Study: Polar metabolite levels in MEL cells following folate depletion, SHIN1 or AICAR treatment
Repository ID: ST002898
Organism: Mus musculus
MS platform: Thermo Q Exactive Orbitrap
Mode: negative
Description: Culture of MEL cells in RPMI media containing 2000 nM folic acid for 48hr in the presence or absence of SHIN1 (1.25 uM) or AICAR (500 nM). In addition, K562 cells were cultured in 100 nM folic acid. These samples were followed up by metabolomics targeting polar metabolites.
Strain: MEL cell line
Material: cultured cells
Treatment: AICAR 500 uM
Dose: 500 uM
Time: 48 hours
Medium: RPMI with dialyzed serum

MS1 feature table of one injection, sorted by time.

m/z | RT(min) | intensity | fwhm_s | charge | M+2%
376.052 | 13.00 | 1.2e5 | 35 | - | -
543.952 | 13.03 | 7.3e5 | 19 | 1 | 21
271.472 | 13.03 | 5.0e5 | 15 | 2 | -
189.004 | 13.03 | 4.4e5 | 14 | 1 | -
442.017 | 13.03 | 4.1e5 | 15 | 1 | -
543.967 | 13.03 | 2.2e5 | 15 | - | -
78.959 | 13.03 | 1.6e5 | 19 | - | -
261.025 | 13.03 | 1.4e5 | 59 | - | -
565.948 | 13.03 | 1.1e5 | 15 | - | -
362.052 | 13.03 | 1.0e5 | 12 | - | -
559.930 | 13.03 | 8.9e4 | 17 | - | -
258.025 | 13.05 | 2.1e5 | 15 | 1 | -
276.036 | 13.05 | 1.7e5 | 13 | - | -
532.968 | 13.05 | 9.0e4 | 14 | 2 | -
200.020 | 13.07 | 1.4e5 | 14 | - | -
579.027 | 13.10 | 4.3e5 | 14 | 1 | -
350.036 | 13.10 | 3.3e5 | 13 | 1 | -
487.074 | 13.10 | 1.2e5 | 10 | - | -
196.050 | 13.10 | 1.1e5 | 10 | 2 | -
146.993 | 13.12 | 3.1e5 | 16 | - | -
116.928 | 13.17 | 5.5e5 | 72 | - | -
361.041 | 13.17 | 5.3e5 | 13 | 1 | -
374.036 | 13.17 | 4.8e5 | 16 | 1 | -
198.988 | 13.17 | 8.3e4 | 23 | - | -
386.034 | 13.20 | 1.1e5 | 13 | - | -
318.047 | 13.22 | 1.2e5 | 16 | - | -
286.020 | 13.22 | 9.2e4 | 13 | - | -
321.046 | 13.25 | 1.5e5 | 13 | - | -
231.014 | 13.27 | 8.9e5 | 13 | 1 | -
475.048 | 13.27 | 6.2e5 | 13 | 1 | -
159.030 | 13.27 | 4.2e5 | 13 | 1 | -
332.062 | 13.27 | 1.9e5 | 15 | 1 | -
497.030 | 13.27 | 1.9e5 | 13 | 1 | -
136.964 | 13.27 | 1.0e5 | 27 | - | -
226.531 | 13.30 | 5.3e5 | 15 | 2 | -
235.009 | 13.32 | 1.5e5 | 12 | - | -
163.025 | 13.35 | 3.8e5 | 13 | - | -
307.030 | 13.35 | 2.2e5 | 21 | 1 | -
289.020 | 13.35 | 1.1e5 | 24 | - | -
343.042 | 13.37 | 6.7e5 | 13 | 1 | 3
132.030 | 13.37 | 2.0e5 | 18 | - | -
204.015 | 13.37 | 1.5e5 | 15 | - | -
271.057 | 13.37 | 1.3e5 | 13 | - | -
337.041 | 13.42 | 4.6e5 | 15 | 1 | -
204.999 | 13.42 | 2.5e5 | 19 | - | -
161.009 | 13.44 | 9.5e5 | 21 | - | -
153.112 | 13.44 | 3.1e5 | 18 | - | -
145.098 | 13.44 | 2.5e5 | 16 | - | -
332.026 | 13.44 | 1.7e5 | 61 | 1 | -
124.988 | 13.44 | 1.2e5 | 16 | - | -
273.025 | 13.44 | 9.2e4 | 30 | - | -
162.960 | 13.44 | 8.6e4 | 33 | - | -
316.031 | 13.47 | 1.8e5 | 19 | 1 | -
188.939 | 13.52 | 8.7e4 | 46 | - | -
350.036 | 13.57 | 3.2e5 | 12 | 1 | -
313.031 | 13.57 | 3.1e5 | 16 | 1 | -
394.063 | 13.57 | 2.9e5 | 16 | 1 | -
481.088 | 13.57 | 2.0e5 | 13 | 1 | -
115.999 | 13.62 | 2.5e5 | 12 | - | -
189.004 | 13.64 | 7.0e5 | 13 | 1 | -
287.004 | 13.64 | 2.2e5 | 25 | 1 | -
331.042 | 13.64 | 1.0e5 | 12 | - | -
189.999 | 13.64 | 9.5e4 | 12 | - | -
292.977 | 13.64 | 9.1e4 | 12 | - | -
142.998 | 13.67 | 5.8e5 | 37 | 1 | -
115.003 | 13.67 | 4.6e5 | 21 | 1 | -
431.047 | 13.67 | 1.4e5 | 13 | 1 | -
186.004 | 13.69 | 4.1e5 | 22 | - | -
140.983 | 13.74 | 2.3e5 | 15 | - | -
254.015 | 13.81 | 9.6e4 | 32 | - | -
369.198 | 13.89 | 4.0e5 | 15 | 1 | -
94.993 | 13.89 | 2.3e5 | 116 | - | -
347.216 | 13.89 | 1.7e5 | 13 | 1 | -
202.035 | 13.89 | 1.6e5 | 22 | - | -
178.059 | 13.89 | 1.5e5 | 24 | - | -
188.020 | 13.89 | 1.2e5 | 29 | - | -
391.180 | 13.89 | 9.7e4 | 19 | 1 | -
521.327 | 13.89 | 9.5e4 | 12 | 1 | -
195.086 | 13.91 | 6.3e5 | 24 | 1 | -
154.947 | 13.91 | 3.5e5 | 233 | - | -
232.924 | 13.91 | 3.0e5 | 236 | - | -
138.093 | 13.91 | 2.2e5 | 18 | - | -
251.015 | 13.91 | 2.0e5 | 19 | - | -
293.175 | 13.91 | 2.0e5 | 335 | 1 | -
237.124 | 13.91 | 1.9e5 | 334 | 1 | -
164.056 | 13.91 | 1.8e5 | 49 | - | -
156.078 | 13.91 | 1.8e5 | 19 | - | -
173.957 | 13.91 | 1.8e5 | 221 | 1 | -
96.977 | 13.91 | 1.7e5 | 26 | - | -
174.102 | 13.91 | 1.4e5 | 19 | - | -
127.999 | 13.91 | 1.4e5 | 28 | - | -
379.206 | 13.91 | 1.2e5 | 16 | - | -
155.994 | 13.91 | 9.8e4 | 68 | - | -
174.954 | 13.94 | 1.2e5 | 234 | - | -
182.109 | 13.94 | 1.0e5 | 18 | - | -
235.078 | 13.96 | 1.7e5 | 29 | - | -
205.094 | 13.96 | 1.1e5 | 24 | - | -
479.072 | 13.98 | 2.5e5 | 13 | 1 | -
408.042 | 13.98 | 8.7e4 | 15 | 1 | -
509.083 | 14.01 | 1.5e5 | 13 | 1 | -
128.035 | 14.03 | 3.6e5 | 7 | - | -
317.015 | 14.11 | 5.0e5 | 22 | 1 | -
170.993 | 14.11 | 4.7e5 | 18 | 1 | -
154.998 | 14.11 | 2.8e5 | 127 | 1 | -
128.035 | 14.16 | 3.6e5 | 10 | - | -
314.999 | 14.16 | 1.5e5 | 19 | 1 | -
336.898 | 14.16 | 8.4e4 | 243 | - | -
272.041 | 14.18 | 1.1e5 | 18 | - | -
270.025 | 14.18 | 1.0e5 | 16 | - | -
300.036 | 14.18 | 9.8e4 | 15 | - | -
315.047 | 14.21 | 1.6e5 | 15 | 1 | -
346.041 | 14.21 | 1.0e5 | 13 | - | -
273.025 | 14.26 | 3.2e5 | 16 | 1 | -
259.009 | 14.26 | 2.6e5 | 16 | 1 | -
96.977 | 14.26 | 1.5e5 | 16 | - | -
336.057 | 14.26 | 8.9e4 | 16 | - | -
347.026 | 14.35 | 5.3e5 | 15 | 1 | 3
128.035 | 14.43 | 3.5e5 | 12 | - | -
96.977 | 14.43 | 1.6e5 | 7 | - | -
116.928 | 14.53 | 6.6e5 | 24 | - | -
271.009 | 14.53 | 2.6e5 | 19 | 1 | -
94.993 | 14.53 | 2.5e5 | 7 | - | -
319.031 | 14.53 | 1.8e5 | 15 | - | -
258.921 | 14.53 | 1.4e5 | 293 | - | -
128.035 | 14.60 | 3.3e5 | 9 | - | -
272.883 | 14.63 | 8.1e5 | 112 | - | -
195.906 | 14.63 | 3.5e5 | 128 | 1 | -
350.860 | 14.63 | 1.7e5 | 111 | 1 | -
273.883 | 14.63 | 1.7e5 | 105 | - | -
96.977 | 14.63 | 1.5e5 | 16 | - | -
192.911 | 14.63 | 1.2e5 | 133 | - | -
196.903 | 14.63 | 9.8e4 | 115 | - | -
298.913 | 14.80 | 8.5e4 | 182 | - | -
128.035 | 14.83 | 3.0e5 | 16 | - | -
112.937 | 14.88 | 1.4e5 | 13 | - | -
116.928 | 14.90 | 5.5e5 | 37 | - | -
128.035 | 15.00 | 3.0e5 | 13 | - | -
99.009 | 15.00 | 2.3e5 | 175 | - | -
96.977 | 15.00 | 1.5e5 | 21 | - | -
392.047 | 15.03 | 1.4e5 | 15 | 1 | -
100.986 | 15.08 | 4.5e5 | 6 | - | -
87.009 | 15.20 | 1.8e5 | 142 | - | -
96.977 | 15.20 | 1.5e5 | 7 | - | -
128.035 | 15.22 | 2.9e5 | 9 | - | -
75.009 | 15.32 | 3.7e5 | 40 | - | -
94.993 | 15.32 | 2.9e5 | 45 | - | -
238.892 | 15.35 | 1.3e5 | 21 | - | -
89.024 | 15.40 | 2.3e5 | 27 | - | -
96.977 | 15.40 | 1.4e5 | 31 | - | -
128.035 | 15.42 | 2.9e5 | 12 | - | -
94.993 | 15.47 | 2.9e5 | 16 | - | -
306.010 | 15.50 | 9.1e4 | 13 | 1 | -
406.902 | 15.52 | 1.6e5 | 175 | 1 | 16
318.858 | 15.52 | 1.5e5 | 15 | - | -
128.035 | 15.55 | 2.6e5 | 9 | - | -
116.983 | 15.55 | 2.0e5 | 27 | - | -
128.035 | 15.67 | 2.6e5 | 6 | - | -
76.970 | 15.90 | 2.8e5 | 33 | - | -
89.024 | 15.92 | 2.4e5 | 22 | - | -
96.977 | 15.92 | 1.6e5 | 24 | - | -
250.947 | 16.07 | 1.5e5 | 194 | - | -
128.035 | 16.15 | 2.5e5 | 28 | - | -
241.035 | 16.15 | 1.4e5 | 67 | - | -
89.024 | 16.17 | 2.0e5 | 14 | - | -
94.993 | 16.22 | 3.5e5 | 12 | - | -
239.019 | 16.22 | 1.8e5 | 60 | 1 | -
328.925 | 16.27 | 1.7e5 | 190 | - | -
94.993 | 16.30 | 3.3e5 | 6 | - | -
128.035 | 16.40 | 2.5e5 | 30 | - | -
95.980 | 16.40 | 2.3e5 | 135 | - | -
89.024 | 16.50 | 2.1e5 | 32 | - | -
235.953 | 16.52 | 2.4e5 | 204 | - | -
314.886 | 16.57 | 9.8e4 | 181 | - | -
313.931 | 16.60 | 2.8e5 | 96 | - | -
96.977 | 16.60 | 1.5e5 | 23 | - | -
120.972 | 16.60 | 1.2e5 | 180 | - | -
129.019 | 16.60 | 1.1e5 | 63 | - | -
254.919 | 16.70 | 8.7e4 | 172 | - | -
128.035 | 16.75 | 2.4e5 | 17 | - | -
120.972 | 16.77 | 1.3e5 | 27 | - | -
172.970 | 16.80 | 1.7e5 | 246 | - | -
94.993 | 16.85 | 3.9e5 | 18 | - | -
76.970 | 16.85 | 2.7e5 | 38 | - | -
154.960 | 16.85 | 8.3e4 | 236 | - | -
96.977 | 16.87 | 1.5e5 | 35 | - | -
89.024 | 16.90 | 2.1e5 | 69 | - | -
101.024 | 16.90 | 1.1e5 | 57 | - | -
140.978 | 16.95 | 1.1e5 | 162 | - | -
94.993 | 17.00 | 3.6e5 | 6 | - | -
94.993 | 17.12 | 3.8e5 | 18 | - | -
128.035 | 17.15 | 2.0e5 | 17 | - | -
122.967 | 17.22 | 1.4e5 | 110 | - | -
146.966 | 17.37 | 4.5e5 | 20 | - | -
128.035 | 17.42 | 2.0e5 | 32 | - | -
105.019 | 17.45 | 4.4e5 | 31 | - | -
145.014 | 17.47 | 1.1e5 | 15 | - | -
101.981 | 17.50 | 1.2e5 | 25 | - | -
156.943 | 17.52 | 9.9e4 | 218 | - | -
134.985 | 17.60 | 1.1e5 | 18 | - | -
200.957 | 17.62 | 2.4e5 | 43 | - | -
100.989 | 17.62 | 1.3e5 | 7 | - | -
895.705 | 17.65 | 1.5e5 | 6 | - | -
113.024 | 17.67 | 1.2e5 | 20 | - | -
222.915 | 17.67 | 8.3e4 | 17 | - | -
372.893 | 17.69 | 2.1e5 | 31 | - | -
122.962 | 17.72 | 2.5e5 | 10 | - | -
100.982 | 17.72 | 1.7e5 | 9 | - | -
438.865 | 17.72 | 1.5e5 | 16 | - | -
417.860 | 17.72 | 1.3e5 | 21 | - | -
188.930 | 17.74 | 3.1e5 | 9 | - | -
386.880 | 17.74 | 2.0e5 | 26 | - | -
979.344 | 17.74 | 1.8e5 | 13 | - | -
332.900 | 17.74 | 1.4e5 | 23 | - | -
878.213 | 17.76 | 3.7e5 | 16 | - | -
527.329 | 17.76 | 3.4e5 | 20 | - | -
188.948 | 17.76 | 2.6e5 | 14 | - | -
294.919 | 17.76 | 2.2e5 | 10 | - | -
142.982 | 17.76 | 2.1e5 | 27 | - | -
697.441 | 17.76 | 1.6e5 | 17 | - | -
482.870 | 17.76 | 1.3e5 | 21 | - | -
558.817 | 17.76 | 1.1e5 | 19 | - | -
286.890 | 17.76 | 1.1e5 | 14 | - | -
547.325 | 17.76 | 1.0e5 | 20 | - | -
578.813 | 17.76 | 9.9e4 | 10 | - | -
403.875 | 17.76 | 8.7e4 | 9 | - | -
950.689 | 17.79 | 6.3e5 | 16 | - | -
228.942 | 17.79 | 4.4e5 | 21 | - | -
204.970 | 17.79 | 3.4e5 | 27 | - | -
966.014 | 17.79 | 2.9e5 | 14 | - | -
120.972 | 17.79 | 2.6e5 | 95 | - | -
294.886 | 17.79 | 2.4e5 | 7 | - | -
122.971 | 17.79 | 2.2e5 | 14 | - | -
367.857 | 17.79 | 1.7e5 | 7 | - | -
402.371 | 17.79 | 1.6e5 | 21 | - | -
768.085 | 17.79 | 1.6e5 | 14 | - | -
229.023 | 17.79 | 1.3e5 | 21 | - | -
873.380 | 17.81 | 5.0e5 | 20 | - | -
162.965 | 17.81 | 3.0e5 | 27 | - | -
803.071 | 17.81 | 2.5e5 | 16 | - | -
266.928 | 17.81 | 2.4e5 | 39 | - | -
99.009 | 17.81 | 2.2e5 | 7 | - | -
384.875 | 17.81 | 2.0e5 | 24 | - | -
896.039 | 17.81 | 1.8e5 | 13 | - | -
601.804 | 17.81 | 1.8e5 | 14 | - | -
186.972 | 17.81 | 1.7e5 | 28 | - | -
306.921 | 17.81 | 1.7e5 | 31 | - | -
400.903 | 17.81 | 1.6e5 | 14 | - | -
860.718 | 17.81 | 1.6e5 | 10 | - | -
909.036 | 17.81 | 1.6e5 | 14 | - | -
334.923 | 17.81 | 1.4e5 | 18 | - | -
351.890 | 17.81 | 1.1e5 | 14 | - | -
576.806 | 17.81 | 1.0e5 | 10 | - | -
295.405 | 17.83 | 1.0e6 | 21 | - | -
732.093 | 17.83 | 1.0e6 | 16 | - | -
145.983 | 17.83 | 8.5e5 | 28 | - | -
580.312 | 17.83 | 8.4e5 | 14 | 2 | -
931.694 | 17.83 | 6.0e5 | 17 | 1 | -
895.371 | 17.83 | 5.9e5 | 16 | - | -
614.802 | 17.83 | 4.9e5 | 23 | - | -
732.428 | 17.83 | 4.4e5 | 10 | - | -
171.960 | 17.83 | 4.3e5 | 24 | - | -
389.877 | 17.83 | 4.2e5 | 21 | - | -
789.741 | 17.83 | 3.7e5 | 13 | - | -
277.924 | 17.83 | 3.4e5 | 17 | - | -
454.351 | 17.83 | 3.4e5 | 20 | 2 | -
400.889 | 17.83 | 3.0e5 | 23 | - | -
860.385 | 17.83 | 2.8e5 | 7 | - | -
790.074 | 17.83 | 2.1e5 | 13 | - | -
373.885 | 17.83 | 1.7e5 | 16 | - | -
124.001 | 17.83 | 1.6e5 | 31 | - | -
182.988 | 17.83 | 1.6e5 | 18 | - | -
817.399 | 17.83 | 1.5e5 | 10 | - | -
85.752 | 17.83 | 1.3e5 | 16 | - | -
311.891 | 17.83 | 1.2e5 | 9 | - | -
87.974 | 17.83 | 1.1e5 | 13 | - | -
789.406 | 17.86 | 1.1e6 | 17 | - | -
686.279 | 17.86 | 1.0e6 | 14 | 2 | -
696.772 | 17.86 | 8.2e5 | 13 | - | -
970.685 | 17.86 | 8.0e5 | 18 | 1 | -
739.260 | 17.86 | 7.8e5 | 14 | 2 | -
335.397 | 17.86 | 7.7e5 | 20 | - | -
864.721 | 17.86 | 6.2e5 | 18 | - | -
825.228 | 17.86 | 4.9e5 | 16 | - | -
387.878 | 17.86 | 3.9e5 | 18 | - | -
944.024 | 17.86 | 3.6e5 | 16 | - | -
931.194 | 17.86 | 3.1e5 | 14 | - | -
767.751 | 17.86 | 3.0e5 | 17 | - | -
310.934 | 17.86 | 2.9e5 | 20 | - | -
838.394 | 17.86 | 2.9e5 | 18 | - | -
684.110 | 17.86 | 2.4e5 | 17 | - | -
79.865 | 17.86 | 2.1e5 | 20 | - | -
719.431 | 17.86 | 2.0e5 | 16 | - | -
838.729 | 17.86 | 2.0e5 | 11 | - | -
79.864 | 17.86 | 2.0e5 | 18 | - | -
813.736 | 17.86 | 1.9e5 | 14 | - | -
333.898 | 17.86 | 1.7e5 | 23 | - | -
76.200 | 17.86 | 1.7e5 | 17 | - | -
586.817 | 17.86 | 1.6e5 | 20 | - | -
100.219 | 17.86 | 1.5e5 | 18 | - | -
782.080 | 17.86 | 1.4e5 | 11 | - | -
157.123 | 17.86 | 1.4e5 | 13 | - | -
91.022 | 17.86 | 1.1e5 | 285 | - | -
931.359 | 17.86 | 1.1e5 | 11 | - | -
241.921 | 17.86 | 1.0e5 | 10 | - | -
85.751 | 17.86 | 1.0e5 | 18 | - | -
966.680 | 17.86 | 8.5e4 | 11 | - | -
908.708 | 17.88 | 1.1e6 | 17 | - | -
767.416 | 17.88 | 1.0e6 | 16 | - | -
802.739 | 17.88 | 9.9e5 | 18 | 1 | -
202.952 | 17.88 | 9.8e5 | 26 | - | -
633.295 | 17.88 | 9.4e5 | 17 | 2 | -
860.050 | 17.88 | 8.3e5 | 14 | - | -
792.244 | 17.88 | 7.4e5 | 11 | - | -
758.757 | 17.88 | 6.9e5 | 18 | - | -
838.060 | 17.88 | 6.6e5 | 17 | - | -
354.892 | 17.88 | 6.1e5 | 17 | - | -
983.674 | 17.88 | 5.7e5 | 14 | - | -
162.967 | 17.88 | 4.5e5 | 26 | - | -
845.226 | 17.88 | 3.6e5 | 16 | 2 | -
162.954 | 17.88 | 3.5e5 | 28 | - | -
102.990 | 17.88 | 3.2e5 | 18 | - | -
825.061 | 17.88 | 3.1e5 | 16 | 3 | -
692.784 | 17.88 | 3.0e5 | 17 | - | -
760.756 | 17.88 | 2.8e5 | 16 | - | -
420.864 | 17.88 | 2.7e5 | 17 | - | -
707.771 | 17.88 | 2.6e5 | 14 | - | -
416.899 | 17.88 | 2.6e5 | 18 | - | -
873.715 | 17.88 | 2.3e5 | 13 | 3 | -
951.191 | 17.88 | 2.2e5 | 20 | 2 | -
866.720 | 17.88 | 2.2e5 | 14 | - | -
356.904 | 17.88 | 1.8e5 | 17 | - | -
505.834 | 17.88 | 1.6e5 | 18 | - | -
452.852 | 17.88 | 1.6e5 | 16 | - | -
478.857 | 17.88 | 1.5e5 | 28 | - | -
76.199 | 17.88 | 1.4e5 | 17 | - | -
82.085 | 17.88 | 1.4e5 | 14 | - | -
180.926 | 17.88 | 1.3e5 | 21 | - | -
296.918 | 17.88 | 1.2e5 | 26 | - | -
73.727 | 17.88 | 9.5e4 | 17 | - | -
87.972 | 17.88 | 8.4e4 | 13 | - | -
613.299 | 17.91 | 1.1e6 | 18 | 1 | -
772.248 | 17.91 | 9.9e5 | 13 | 2 | -
719.265 | 17.91 | 8.0e5 | 17 | 2 | -
648.119 | 17.91 | 5.7e5 | 14 | - | -
124.971 | 17.91 | 4.6e5 | 28 | - | -
754.420 | 17.91 | 3.8e5 | 14 | - | -
661.449 | 17.91 | 3.7e5 | 16 | - | -
270.942 | 17.91 | 3.7e5 | 20 | - | -
134.973 | 17.91 | 3.7e5 | 31 | - | -
315.401 | 17.91 | 3.7e5 | 18 | - | -
719.097 | 17.91 | 3.2e5 | 13 | - | -
376.907 | 17.91 | 2.9e5 | 14 | - | -
749.764 | 17.91 | 2.8e5 | 7 | - | -
91.639 | 17.91 | 2.7e5 | 18 | - | -
732.761 | 17.91 | 2.7e5 | 16 | - | -
91.637 | 17.91 | 2.7e5 | 17 | - | -
984.176 | 17.91 | 2.5e5 | 10 | - | -
73.978 | 17.91 | 1.9e5 | 17 | - | -
70.313 | 17.91 | 1.9e5 | 18 | - | -
256.926 | 17.91 | 1.8e5 | 18 | - | -
73.977 | 17.91 | 1.7e5 | 17 | - | -
331.893 | 17.91 | 1.6e5 | 13 | - | -
724.755 | 17.91 | 1.6e5 | 16 | - | -
70.312 | 17.91 | 1.4e5 | 18 | - | -
82.087 | 17.91 | 1.4e5 | 17 | - | -
103.413 | 17.91 | 1.4e5 | 20 | - | -
362.891 | 17.91 | 1.3e5 | 21 | - | -
82.973 | 17.91 | 1.3e5 | 27 | - | -
428.851 | 17.91 | 1.1e5 | 14 | - | -
648.454 | 17.91 | 1.0e5 | 11 | - | -
242.945 | 17.91 | 1.0e5 | 23 | - | -
83.725 | 17.91 | 1.0e5 | 21 | - | -
560.316 | 17.93 | 6.5e5 | 18 | 2 | -
296.907 | 17.93 | 6.3e5 | 24 | - | -
905.693 | 17.93 | 5.9e5 | 11 | - | -
228.919 | 17.93 | 5.7e5 | 26 | - | -
303.908 | 17.93 | 4.7e5 | 16 | - | -
683.776 | 17.93 | 3.9e5 | 13 | - | -
737.417 | 17.93 | 3.8e5 | 7 | - | -
82.975 | 17.93 | 3.6e5 | 36 | - | -
808.062 | 17.93 | 3.3e5 | 11 | - | -
688.766 | 17.93 | 2.8e5 | 14 | - | -
100.001 | 17.93 | 2.7e5 | 28 | - | -
185.971 | 17.93 | 2.6e5 | 18 | - | -
900.695 | 17.93 | 2.3e5 | 13 | - | -
697.107 | 17.93 | 2.1e5 | 18 | - | -
590.814 | 17.93 | 2.0e5 | 20 | - | -
323.905 | 17.93 | 2.0e5 | 18 | - | -
183.984 | 17.93 | 1.8e5 | 14 | - | -
808.723 | 17.93 | 1.7e5 | 14 | - | -
439.862 | 17.93 | 1.6e5 | 24 | - | -
931.025 | 17.93 | 1.4e5 | 7 | - | -
103.411 | 17.93 | 1.3e5 | 20 | - | -
188.955 | 17.93 | 1.1e5 | 26 | - | -
799.729 | 17.95 | 9.3e5 | 14 | - | -
938.678 | 17.95 | 5.1e5 | 10 | - | -
878.709 | 17.95 | 3.4e5 | 14 | - | -
898.209 | 17.95 | 3.3e5 | 18 | - | -
759.410 | 17.95 | 3.1e5 | 17 | - | -
830.051 | 17.95 | 3.1e5 | 14 | - | -
